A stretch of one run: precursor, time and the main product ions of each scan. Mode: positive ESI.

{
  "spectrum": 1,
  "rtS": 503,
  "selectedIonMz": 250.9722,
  "ms2": [[115.959,999],[133.969,304],[117.959,166],[170.960,140],[131.980,117],[206.917,113],[179.096,106],[126.981,100],[226.920,97],[167.914,94],[178.919,87],[167.055,84],[58.003,83],[161.095,80],[168.957,80],[185.926,80],[64.913,78],[206.885,77],[179.884,75],[229.981,75],[169.922,74],[150.978,71],[216.045,69],[117.997,67],[134.979,67],[151.976,67],[158.978,67],[203.936,67],[177.917,66],[182.909,65],[239.060,65],[146.907,63],[204.937,62],[216.951,62],[116.962,61],[134.963,61]]
}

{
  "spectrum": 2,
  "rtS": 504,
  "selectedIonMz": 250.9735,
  "ms2": [[115.959,999],[133.968,558],[170.957,171],[186.925,164],[117.996,143],[208.939,126],[97.989,120],[116.962,114],[201.926,114],[134.973,105],[204.938,104],[152.954,101],[182.990,101],[168.910,98],[162.901,96],[169.922,92],[178.914,92],[226.901,92],[229.817,92],[133.995,91],[237.986,91],[86.972,88],[167.951,86],[160.906,85],[223.910,85],[133.101,83],[147.047,83],[203.937,83],[145.967,82],[166.896,82],[187.922,82],[174.899,80],[190.885,80],[132.978,79],[196.058,79],[201.867,77]]
}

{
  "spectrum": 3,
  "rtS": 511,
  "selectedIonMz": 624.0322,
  "ms2": [[622.029,999],[540.004,157],[477.988,85],[558.018,54],[415.974,43],[393.972,42],[455.987,42],[624.030,34],[475.994,34],[541.010,27],[331.953,24]]
}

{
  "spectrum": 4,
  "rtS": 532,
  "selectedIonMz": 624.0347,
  "ms2": [[622.030,999],[540.006,151],[477.988,93],[558.017,62],[393.970,57],[475.995,34],[415.976,33],[624.029,32],[455.986,28],[541.010,24],[622.140,23],[413.977,22]]
}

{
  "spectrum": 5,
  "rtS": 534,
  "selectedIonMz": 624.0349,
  "ms2": [[622.029,999],[540.007,162],[455.987,72],[477.989,55],[558.017,54],[475.992,44],[393.969,43],[624.039,33],[541.001,32],[622.124,25],[351.959,22],[415.972,22],[457.988,21],[331.952,21]]
}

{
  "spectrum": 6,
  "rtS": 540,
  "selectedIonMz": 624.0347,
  "ms2": [[622.028,999],[540.004,221],[558.018,70],[477.987,57],[393.967,50],[475.991,48],[455.987,43],[413.979,35],[624.031,35],[415.971,33],[541.009,23],[291.938,22]]
}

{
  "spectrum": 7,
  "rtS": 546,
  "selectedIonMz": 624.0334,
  "ms2": [[622.029,999],[540.005,147],[558.016,68],[477.990,64],[393.970,50],[455.987,47],[475.992,42],[624.029,29],[331.950,28],[415.973,27],[351.957,27],[413.979,24]]
}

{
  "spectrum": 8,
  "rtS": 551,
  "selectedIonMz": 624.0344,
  "ms2": [[622.029,999],[540.006,160],[558.014,70],[477.992,60],[393.968,43],[455.985,33],[415.969,33],[475.995,30],[413.976,25],[541.008,24],[624.033,24],[269.932,20]]
}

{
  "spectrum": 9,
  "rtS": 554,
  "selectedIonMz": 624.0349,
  "ms2": [[622.030,999],[540.005,148],[477.988,73],[558.016,69],[624.036,46],[475.995,45],[393.968,43],[413.976,33],[415.975,28],[289.941,23],[541.012,21]]
}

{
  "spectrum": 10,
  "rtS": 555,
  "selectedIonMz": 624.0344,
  "ms2": [[622.029,999],[540.007,206],[477.990,65],[558.015,49],[455.989,45],[393.970,44],[413.976,40],[624.032,39],[475.993,34],[329.958,28],[351.960,21],[541.007,20]]
}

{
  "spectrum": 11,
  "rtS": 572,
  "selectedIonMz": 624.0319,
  "ms2": [[622.029,999],[540.005,149],[477.988,75],[393.969,51],[475.995,39],[558.020,38],[413.974,33],[455.984,32],[289.943,25],[624.030,25],[351.960,24],[269.936,22]]
}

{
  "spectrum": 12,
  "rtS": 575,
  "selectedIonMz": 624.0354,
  "ms2": [[622.029,999],[540.008,159],[477.988,68],[393.970,60],[475.992,36],[558.015,36],[331.952,34],[415.973,32],[624.033,30],[289.943,29],[455.984,27],[351.963,27],[541.006,22],[353.958,22],[413.973,22]]
}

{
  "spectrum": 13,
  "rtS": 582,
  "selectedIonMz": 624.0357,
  "ms2": [[622.029,999],[540.006,145],[558.016,64],[393.971,60],[477.990,49],[624.028,44],[455.987,33],[331.951,32],[415.967,29],[475.991,29],[559.018,27],[541.008,24],[269.937,21],[413.978,20]]
}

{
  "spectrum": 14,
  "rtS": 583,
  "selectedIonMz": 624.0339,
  "ms2": [[622.029,999],[540.006,124],[477.989,81],[455.989,52],[558.015,46],[624.026,43],[393.971,36],[541.008,32],[331.948,30],[413.977,30],[457.981,27],[351.959,27],[415.971,26],[475.992,25],[289.944,23],[269.931,22]]
}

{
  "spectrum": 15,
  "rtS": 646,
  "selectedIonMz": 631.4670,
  "ms2": [[327.231,999],[328.232,304],[325.226,117],[329.236,92],[321.233,56],[202.896,46],[583.286,43],[323.248,42],[250.230,40],[275.099,40],[158.965,39],[491.153,39],[184.979,38],[232.149,37],[344.218,37],[271.059,36],[299.195,36],[333.261,36],[161.062,36],[127.905,35],[264.267,35],[290.996,35],[107.043,34],[233.143,34],[257.932,34],[264.958,34],[271.822,34],[325.168,34],[328.791,34],[473.084,34],[297.111,33],[333.130,33],[290.210,32],[297.237,32],[317.249,32],[357.160,32]]
}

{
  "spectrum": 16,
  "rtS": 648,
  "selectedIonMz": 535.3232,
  "ms2": [[535.325,999],[379.083,124],[489.392,112],[380.063,107],[209.084,99],[267.175,99],[184.110,94],[397.669,92],[315.001,89],[488.821,89],[165.057,88],[304.974,88],[343.230,88],[261.112,86],[279.944,85],[533.334,85],[159.969,83],[206.022,83],[486.464,82],[269.119,81],[286.943,81],[413.101,81],[125.022,79],[205.068,79],[268.943,79],[365.161,78],[533.383,76],[533.481,76],[224.041,75],[270.964,75],[346.867,75],[514.259,75],[139.071,73],[283.268,73],[284.951,73],[497.171,73]]
}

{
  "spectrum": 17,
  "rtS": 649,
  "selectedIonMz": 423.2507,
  "ms2": [[174.989,999],[170.994,951],[185.010,910],[173.012,745],[189.007,609],[158.995,595],[199.027,497],[187.024,409],[172.987,363],[181.052,357],[359.205,307],[155.012,306],[156.977,304],[184.983,304],[176.990,302],[193.049,295],[199.001,295],[213.038,295],[377.214,291],[223.099,284],[187.007,282],[237.108,282],[116.983,268],[217.033,257],[203.021,256],[361.198,250],[195.065,247],[126.970,240],[124.986,238],[157.033,236],[157.015,232],[343.190,229],[116.976,225],[153.017,222],[169.040,216],[145.016,211]]
}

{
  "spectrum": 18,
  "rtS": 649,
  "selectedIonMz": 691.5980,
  "ms2": [[691.596,999],[321.238,889],[322.244,155],[351.247,84],[406.754,65],[397.224,54],[397.352,54],[391.242,53],[135.113,53],[361.134,52],[128.939,49],[163.150,49],[323.239,49],[320.938,48],[688.112,48],[227.125,47],[253.083,47],[308.784,47],[339.158,47],[325.021,46],[365.164,46],[259.217,46],[310.207,46],[351.294,45],[373.239,45],[187.032,43],[383.224,43],[277.194,42],[282.100,42],[358.160,42],[326.205,41],[577.123,41],[576.279,40],[343.227,39],[381.921,39],[654.484,39]]
}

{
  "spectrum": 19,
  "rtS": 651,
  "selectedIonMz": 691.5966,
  "ms2": [[691.597,999],[321.239,807],[322.243,176],[689.512,68],[351.255,61],[323.233,59],[384.154,51],[389.189,50],[321.310,49],[418.301,47],[197.155,46],[217.133,44],[596.552,44],[361.191,43],[484.427,42],[185.900,41],[309.095,41],[324.804,41],[672.393,41],[317.280,40],[551.116,39],[301.120,39],[377.741,39],[392.304,39],[277.204,38],[323.078,38],[524.930,38],[365.164,37],[481.387,37],[363.158,37],[366.146,37],[370.146,37],[227.053,36],[299.270,36],[343.226,35],[327.229,35]]
}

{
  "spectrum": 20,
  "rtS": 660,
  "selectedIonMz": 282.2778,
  "ms2": [[210.884,999],[215.891,974],[115.961,959],[228.890,847],[207.885,659],[147.119,578],[107.086,558],[134.097,522],[174.865,522],[183.114,472],[208.883,456],[267.216,451],[202.869,446],[215.182,390],[235.869,380],[257.189,375],[199.142,370],[135.115,355],[171.115,355],[147.076,350],[95.087,345],[201.063,340],[263.143,335],[172.868,330],[192.871,330],[181.104,325],[223.874,325],[184.121,320],[195.182,314],[200.864,314],[91.054,309],[102.970,309],[128.964,309],[135.076,309],[171.869,309],[203.086,309]]
}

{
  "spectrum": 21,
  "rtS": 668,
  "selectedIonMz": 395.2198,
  "ms2": [[158.994,999],[174.991,853],[189.006,754],[170.995,693],[173.009,682],[313.165,536],[185.012,516],[184.985,489],[176.986,464],[156.980,449],[199.024,441],[177.007,410],[143.000,372],[181.052,363],[191.001,361],[157.013,331],[213.042,324],[191.020,306],[331.177,293],[131.001,292],[160.990,267],[116.982,260],[116.974,258],[155.035,256],[141.002,242],[187.024,228],[167.034,224],[209.086,221],[145.015,210],[139.999,208],[199.001,206],[187.004,200],[200.994,196],[349.186,185],[175.997,174],[195.070,174]]
}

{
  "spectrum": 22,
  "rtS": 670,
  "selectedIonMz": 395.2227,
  "ms2": [[174.990,999],[170.995,909],[173.011,799],[189.006,778],[185.009,723],[158.995,560],[184.985,406],[177.002,396],[142.999,377],[313.167,373],[181.050,348],[130.999,339],[199.025,311],[116.981,300],[199.001,293],[187.004,290],[156.977,288],[157.013,264],[191.001,250],[167.035,245],[195.071,242],[349.185,241],[152.995,237],[331.178,227],[153.019,220],[115.963,217],[169.034,213],[367.199,209],[169.005,200],[315.159,194],[176.987,187],[186.009,182],[203.020,171],[160.989,170],[215.055,168],[187.021,165]]
}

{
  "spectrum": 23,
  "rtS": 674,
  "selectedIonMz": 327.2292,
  "ms2": [[327.229,999],[210.884,523],[228.893,337],[243.886,334],[251.907,322],[215.891,311],[235.898,297],[116.969,289],[238.879,285],[202.862,268],[244.897,268],[233.903,262],[325.214,245],[192.877,241],[245.884,237],[213.877,218],[115.961,204],[117.960,201],[163.148,195],[246.906,193],[229.895,179],[231.130,164],[147.117,162],[230.864,160],[240.880,154],[212.880,150],[233.952,147],[261.893,147],[137.965,141],[230.896,141],[172.993,135],[58.038,133],[150.941,133],[187.870,133],[98.963,131],[116.998,129]]
}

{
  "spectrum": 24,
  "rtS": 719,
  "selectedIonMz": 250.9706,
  "ms2": [[115.960,999],[133.969,398],[152.947,276],[167.914,219],[114.964,179],[198.896,171],[207.882,161],[113.963,153],[117.960,147],[221.946,139],[116.961,136],[97.995,125],[131.061,119],[134.015,114],[136.011,114],[150.932,114],[119.002,111],[206.828,108],[227.926,108],[248.874,108],[236.113,105],[165.945,103],[151.966,102],[145.876,100],[208.948,100],[180.947,99],[240.843,97],[187.097,96],[102.946,94],[171.922,94],[185.925,94],[224.902,94],[121.062,91],[135.981,91],[137.960,91],[184.923,90]]
}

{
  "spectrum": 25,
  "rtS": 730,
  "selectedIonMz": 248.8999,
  "ms2": [[115.959,999],[113.964,454],[114.960,184],[133.971,180],[131.976,170],[167.921,137],[203.914,87],[219.872,87],[111.971,86],[146.906,83],[199.948,82],[198.929,80],[109.060,79],[115.041,77],[205.889,76],[212.869,76],[244.870,75],[185.924,73],[198.109,73],[150.921,72],[127.008,71],[119.949,70],[124.099,69],[204.842,67],[208.955,67],[89.888,66],[156.894,66],[186.009,66],[224.922,66],[197.874,65],[204.919,63],[227.944,63],[135.960,61],[140.868,61],[225.893,61],[129.066,60]]
}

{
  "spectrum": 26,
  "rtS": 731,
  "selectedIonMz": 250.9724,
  "ms2": [[115.959,999],[133.970,327],[114.962,155],[113.963,95],[167.909,82],[170.965,78],[207.881,77],[116.076,76],[157.937,75],[116.958,74],[131.978,73],[168.877,73],[170.931,72],[157.892,71],[197.932,71],[164.894,70],[99.990,69],[118.004,69],[144.965,65],[163.931,65],[163.890,64],[226.916,64],[208.949,63],[136.009,62],[149.920,61],[186.933,61],[192.917,61],[129.978,60],[188.880,60],[239.903,58],[159.076,57],[97.988,56],[152.978,56],[168.923,56],[221.058,56],[107.929,55]]
}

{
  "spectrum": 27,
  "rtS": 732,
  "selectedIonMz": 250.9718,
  "ms2": [[115.959,999],[133.970,331],[117.958,126],[113.966,96],[134.967,76],[97.989,72],[131.979,70],[224.925,59],[133.822,56],[98.991,52],[180.960,50],[186.022,49],[150.986,48],[223.878,48],[112.898,46],[99.991,46],[116.962,45],[163.885,45],[223.854,44],[188.945,43],[190.865,43],[203.953,43],[166.953,43],[180.917,43],[188.970,43],[204.937,43],[106.990,42],[198.928,42],[114.965,41],[168.946,41],[248.902,41],[155.085,41],[242.936,41],[161.863,40],[191.063,40],[165.947,39]]
}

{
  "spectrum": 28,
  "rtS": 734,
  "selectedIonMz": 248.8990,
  "ms2": [[115.959,999],[133.969,533],[174.903,142],[113.960,132],[167.920,121],[205.914,93],[150.949,90],[243.776,81],[229.908,79],[203.927,77],[182.955,76],[184.891,75],[178.888,73],[201.952,73],[112.897,72],[124.090,71],[125.000,71],[131.978,71],[196.932,68],[93.977,67],[107.058,67],[150.915,67],[191.996,67],[194.990,66],[210.925,66],[140.918,65],[226.886,65],[237.909,65],[188.907,64],[227.948,64],[116.964,62],[147.110,62],[168.924,62],[179.911,62],[196.882,62],[206.914,62]]
}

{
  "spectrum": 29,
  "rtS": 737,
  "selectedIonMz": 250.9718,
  "ms2": [[115.959,999],[133.969,370],[113.964,182],[167.917,156],[185.928,132],[170.958,120],[111.966,108],[114.967,103],[149.938,102],[152.947,96],[99.989,95],[136.008,91],[175.897,90],[206.919,87],[209.941,86],[235.078,86],[203.905,85],[130.999,84],[191.000,84],[124.947,83],[190.933,83],[97.969,81],[131.969,81],[115.891,78],[161.067,77],[187.985,77],[194.103,77],[203.942,77],[124.980,75],[151.991,75],[230.897,75],[137.883,74],[147.079,74],[196.935,74],[116.966,73],[184.896,73]]
}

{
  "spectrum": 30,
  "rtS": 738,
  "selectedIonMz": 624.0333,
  "ms2": [[622.028,999],[540.004,159],[455.988,52],[558.016,48],[477.987,46],[475.996,36],[541.003,36],[624.029,33],[413.974,32],[393.970,31],[415.972,27],[331.955,21]]
}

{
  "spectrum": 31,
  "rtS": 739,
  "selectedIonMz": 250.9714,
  "ms2": [[115.959,999],[133.969,290],[117.959,117],[116.961,99],[168.915,90],[190.929,84],[170.957,75],[113.963,70],[99.984,63],[185.928,58],[109.990,58],[116.996,57],[139.893,57],[94.953,55],[107.934,52],[212.872,49],[149.910,49],[178.928,47],[206.985,47],[116.003,46],[167.916,46],[152.074,45],[152.948,45],[173.870,44],[232.892,44],[160.886,43],[201.116,43],[212.944,43],[79.072,43],[155.075,43],[184.920,43],[166.006,42],[183.927,42],[151.866,41],[203.883,41],[207.922,41]]
}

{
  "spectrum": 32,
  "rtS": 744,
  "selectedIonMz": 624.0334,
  "ms2": [[622.029,999],[540.005,155],[477.986,69],[558.017,48],[393.970,42],[415.973,41],[475.995,38],[624.033,34],[455.986,32],[413.980,29],[331.953,25],[559.021,25],[353.952,20]]
}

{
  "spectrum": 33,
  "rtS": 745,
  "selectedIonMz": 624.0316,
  "ms2": [[622.030,999],[540.006,129],[558.016,79],[477.988,71],[393.973,49],[475.995,44],[455.985,37],[413.977,29],[541.010,26],[351.963,26],[624.038,25],[391.974,21]]
}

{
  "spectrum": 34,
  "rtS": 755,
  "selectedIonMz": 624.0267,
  "ms2": [[622.029,999],[540.006,127],[558.016,63],[475.990,62],[477.988,51],[393.969,50],[455.986,44],[624.036,43],[415.969,41],[413.976,29],[331.947,27],[541.009,26]]
}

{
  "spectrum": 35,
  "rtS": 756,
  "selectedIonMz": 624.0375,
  "ms2": [[622.029,999],[540.005,155],[477.986,101],[393.968,62],[558.015,46],[415.971,37],[331.953,37],[475.990,33],[455.987,30],[624.038,27],[413.974,25],[541.009,21],[351.959,20]]
}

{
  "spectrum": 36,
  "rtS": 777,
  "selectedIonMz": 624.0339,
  "ms2": [[622.028,999],[540.006,167],[477.990,90],[558.017,48],[393.971,42],[331.953,35],[413.977,32],[415.972,32],[455.985,30],[475.993,30],[289.941,29],[624.032,28],[541.009,26],[457.989,22],[351.959,21]]
}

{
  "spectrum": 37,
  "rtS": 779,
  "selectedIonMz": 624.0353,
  "ms2": [[622.029,999],[540.007,146],[477.991,59],[558.017,52],[393.970,49],[475.993,36],[541.017,35],[455.987,30],[413.978,27],[624.030,27],[331.953,26]]
}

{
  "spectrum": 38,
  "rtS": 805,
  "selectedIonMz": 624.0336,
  "ms2": [[622.030,999],[540.005,157],[477.987,74],[393.970,59],[558.017,47],[455.987,34],[475.992,34],[415.973,34],[624.038,33],[287.950,27],[622.154,24],[413.978,23]]
}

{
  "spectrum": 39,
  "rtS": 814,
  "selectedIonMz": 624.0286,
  "ms2": [[622.030,999],[540.006,117],[477.987,69],[475.993,49],[558.012,48],[455.993,43],[393.968,39],[331.955,35],[415.974,26],[125.992,26],[413.978,25],[541.007,25]]
}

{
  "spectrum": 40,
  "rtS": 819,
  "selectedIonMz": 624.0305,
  "ms2": [[622.029,999],[540.007,173],[558.015,61],[477.992,45],[624.026,43],[475.997,41],[415.976,41],[393.967,35],[455.988,25],[395.965,25],[289.947,24],[331.954,24],[541.010,22],[560.022,20]]
}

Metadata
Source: Homo sapiens
Mass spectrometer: maXis
Study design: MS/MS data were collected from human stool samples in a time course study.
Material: stool
Method: maXis instrument, MS/MS
Dataset: Human Stool Study from Human Stool
